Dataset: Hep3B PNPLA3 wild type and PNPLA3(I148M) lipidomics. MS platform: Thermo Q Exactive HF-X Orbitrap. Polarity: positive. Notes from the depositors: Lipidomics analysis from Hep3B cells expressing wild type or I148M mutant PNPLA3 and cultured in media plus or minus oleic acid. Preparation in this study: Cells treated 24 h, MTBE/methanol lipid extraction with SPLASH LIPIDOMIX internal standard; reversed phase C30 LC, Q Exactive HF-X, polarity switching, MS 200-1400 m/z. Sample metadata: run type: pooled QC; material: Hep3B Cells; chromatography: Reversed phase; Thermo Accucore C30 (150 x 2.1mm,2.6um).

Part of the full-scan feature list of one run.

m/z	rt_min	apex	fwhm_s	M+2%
723.5627	11.65	3.2e6	10	-
767.5790	11.65	7.9e5	5	-
653.5494	11.66	2.5e6	9	-
1497.1501	11.66	1.2e6	4	-
1511.1746	11.68	3.5e6	10	-
1478.1144	11.68	1.4e6	24	-
804.5526	11.69	6.4e6	8	-
816.5746	11.69	3.0e6	5	22
1473.1585	11.69	2.1e6	9	-
797.6509	11.69	1.1e6	15	-
690.5421	11.71	1.8e6	11	-
1485.1583	11.71	1.7e6	10	71
892.5893	11.71	1.7e6	7	-
615.5342	11.71	1.5e6	8	-
780.5904	11.71	8.8e5	9	-
1565.1418	11.71	8.5e5	14	-
753.9861	11.72	1.3e6	13	-
1536.1765	11.72	8.7e5	6	-
637.5207	11.72	8.6e5	4	-
1506.2219	11.73	5.9e6	9	51
1537.1929	11.73	5.5e6	10	-
759.6942	11.73	3.6e6	13	-
791.5710	11.73	2.5e6	12	-
760.7097	11.73	1.6e6	12	-
1513.1799	11.73	1.5e6	10	-
753.2327	11.73	1.4e6	11	-
1555.1487	11.73	1.2e6	16	-
754.0008	11.73	1.1e6	5	-
848.6169	11.73	1.1e6	41	-
313.2734	11.73	9.7e5	9	-
496.4201	11.73	7.9e5	23	-
1507.1323	11.73	7.7e5	9	-
1500.1818	11.75	4.9e6	10	-
751.6001	11.75	2.0e6	12	-
826.5586	11.76	3.4e6	14	-
1504.1319	11.76	2.3e6	14	-
786.5476	11.76	1.1e6	5	-
1466.1103	11.76	9.1e5	8	-
861.6200	11.78	2.2e6	14	-
1533.1561	11.78	1.2e6	10	-
856.5818	11.78	9.5e5	7	-
1499.1751	11.79	5.5e6	11	-
1530.1477	11.79	4.0e6	11	-
1568.1603	11.79	2.4e6	11	60
1592.1630	11.79	1.6e6	14	-
886.6299	11.79	1.1e6	10	-
1591.1560	11.79	9.1e5	7	-
678.5065	11.79	7.6e5	10	-
1052.7096	11.81	3.3e6	8	-
1495.1424	11.81	2.0e6	12	-
1505.1337	11.81	1.6e6	18	-
1554.1439	11.81	1.5e6	11	-
1561.1884	11.81	1.3e6	9	-
890.5818	11.81	9.3e5	5	-
830.5667	11.82	3.3e6	17	-
784.6693	11.82	3.0e6	4	-
740.6433	11.82	2.1e6	16	-
1554.1463	11.82	1.3e6	17	-
1528.1237	11.82	1.1e6	14	-
852.5727	11.82	9.8e5	10	-
591.5334	11.82	8.9e5	7	-
1492.1300	11.84	2.3e6	13	-
1556.1623	11.84	2.2e6	16	-
752.5708	11.84	2.0e6	17	-
570.5470	11.84	1.9e6	7	-
741.6346	11.84	9.1e5	14	-
246.1011	11.84	8.1e5	41	-
302.7891	11.84	8.0e5	21	-
1545.1595	11.84	7.3e5	17	-
1594.1757	11.85	1.4e6	10	-
710.5596	11.85	1.4e6	6	-
819.6092	11.85	1.3e6	30	-
811.6490	11.85	1.1e6	6	-
1593.1675	11.85	8.8e5	19	-
784.9870	11.85	8.0e5	8	-
765.5241	11.85	6.8e5	8	-
794.5946	11.86	3.0e6	10	-
340.2925	11.86	1.5e6	7	-
743.6038	11.86	1.5e6	11	-
341.3049	11.88	3.4e6	10	-
1557.1663	11.88	1.9e6	13	-
1488.0993	11.88	1.7e6	12	75
777.5635	11.88	1.4e6	13	-
823.5444	11.88	6.9e5	8	-
601.5187	11.89	3.5e6	10	-
367.3204	11.89	2.9e6	7	-
818.6046	11.89	2.4e6	32	-
1576.1290	11.89	2.2e6	10	-
750.5806	11.89	1.7e6	19	-
803.8954	11.89	8.1e5	9	-
632.5237	11.89	8.0e5	12	-
726.5034	11.89	6.4e5	10	-
703.5413	11.89	6.2e5	19	-
339.2891	11.91	4.8e6	10	-
820.6092	11.91	3.7e6	9	-
818.5680	11.91	3.2e6	14	-
1519.1462	11.91	3.0e6	11	-
1550.1149	11.91	2.6e6	9	-
214.3997	11.91	2.2e6	26	-
1508.0692	11.91	2.0e6	4	68
803.5785	11.91	1.3e6	8	-
778.9004	11.91	8.3e5	11	-
817.3883	11.91	7.6e5	9	-
1512.0961	11.92	2.8e6	10	97
1532.0607	11.92	2.5e6	6	-
563.5033	11.92	2.1e6	10	-
1524.0986	11.92	1.1e6	16	-
1575.1209	11.92	8.5e5	13	-
772.7796	11.92	7.9e5	5	-
625.5188	11.94	8.2e6	8	-
889.5790	11.94	7.4e6	6	-
1655.1099	11.94	1.2e6	4	-
651.5342	11.94	1.2e6	12	-
659.5134	11.94	6.0e5	5	-
1552.1285	11.95	2.5e6	13	-
1521.1550	11.95	1.6e6	10	-
911.5623	11.95	1.4e6	8	-
1558.0806	11.95	1.2e6	10	-
766.3441	11.95	7.8e5	10	-
930.6054	11.97	3.2e6	6	-
913.5777	11.97	1.1e6	4	-
1472.0670	11.97	7.9e5	5	-
674.5105	11.97	6.7e5	17	-
1538.1106	11.98	2.0e6	13	-
1541.1332	11.98	1.4e6	20	-
654.5529	11.98	1.0e6	5	-
1515.1184	11.99	2.1e6	14	-
1560.0944	11.99	9.5e5	9	-
1543.1479	11.99	8.3e5	7	-
1562.1098	11.99	6.1e5	11	-
823.6037	12.01	6.0e6	20	-
627.5341	12.01	5.2e6	11	-
1537.0997	12.01	1.2e6	8	-
1498.0818	12.01	1.2e6	13	103
852.5718	12.01	6.4e5	4	-
790.5359	12.02	3.4e6	9	-
684.2027	12.02	2.4e6	8	72
752.5205	12.02	1.2e6	7	-
1564.1246	12.02	1.0e6	11	-
772.6509	12.02	8.7e5	12	-
589.5189	12.04	2.7e6	10	-
658.5097	12.04	1.6e6	60	-
693.5618	12.04	1.6e6	21	-
1476.0975	12.04	6.1e5	11	-
582.5090	12.05	8.3e5	4	-
1314.1119	12.05	7.7e5	6	-
1370.0958	12.05	7.2e5	6	-
804.5903	12.05	6.8e5	5	-
1333.0854	12.05	6.5e5	6	-
827.5634	12.05	6.0e5	16	-
792.5901	12.07	5.8e6	21	-
713.6554	12.07	2.3e6	10	-
1306.0647	12.07	1.2e6	9	-
1522.0806	12.07	1.2e6	5	-
668.6171	12.07	1.1e6	28	-
1344.0805	12.07	9.1e5	7	-
639.5339	12.07	8.7e5	7	-
1548.1009	12.07	7.3e5	9	-
790.6055	12.07	7.3e5	7	-
264.2684	12.08	4.1e6	8	-
717.5611	12.08	1.9e6	26	-
282.2789	12.08	1.2e6	10	-
1124.9767	12.08	1.0e6	7	-
502.4981	12.10	3.6e6	7	-
692.5586	12.10	3.3e6	22	-
582.5570	12.10	2.4e6	8	-
776.5167	12.10	1.5e6	4	-
1076.0312	12.10	1.4e6	5	-
1501.1016	12.10	9.9e5	10	-
1508.0723	12.10	7.0e5	6	-
613.5188	12.11	4.1e6	8	-
576.4753	12.11	2.6e6	8	-
864.5745	12.11	1.9e6	8	-
1332.0794	12.11	1.1e6	7	-
688.5210	12.11	1.0e6	31	-
890.6561	12.11	9.8e5	6	-
693.6867	12.11	7.9e5	11	-
452.3944	12.11	6.8e5	18	-
609.5242	12.11	6.2e5	3	-
716.5580	12.13	4.8e6	23	-
746.6511	12.13	1.3e6	16	-
584.4728	12.13	1.2e6	60	-
556.4415	12.13	1.1e6	57	-
565.5183	12.13	7.0e5	7	-
849.6199	12.13	6.9e5	19	-
1078.7246	12.13	6.8e5	7	-
686.6273	12.14	4.1e6	32	-
526.5189	12.14	6.3e5	5	-
886.6316	12.15	2.3e6	16	-
667.6136	12.15	1.8e6	22	-
684.6112	12.15	7.6e5	25	-
798.5299	12.15	6.6e5	8	-
631.5570	12.15	6.0e5	12	-
776.5448	12.17	5.9e6	12	-
641.5498	12.17	1.6e6	7	19
482.4050	12.17	1.3e6	30	-
658.5403	12.17	1.1e6	8	-
901.5793	12.17	7.4e5	5	-
587.4643	12.17	7.4e5	8	-
918.6065	12.18	2.3e6	6	20
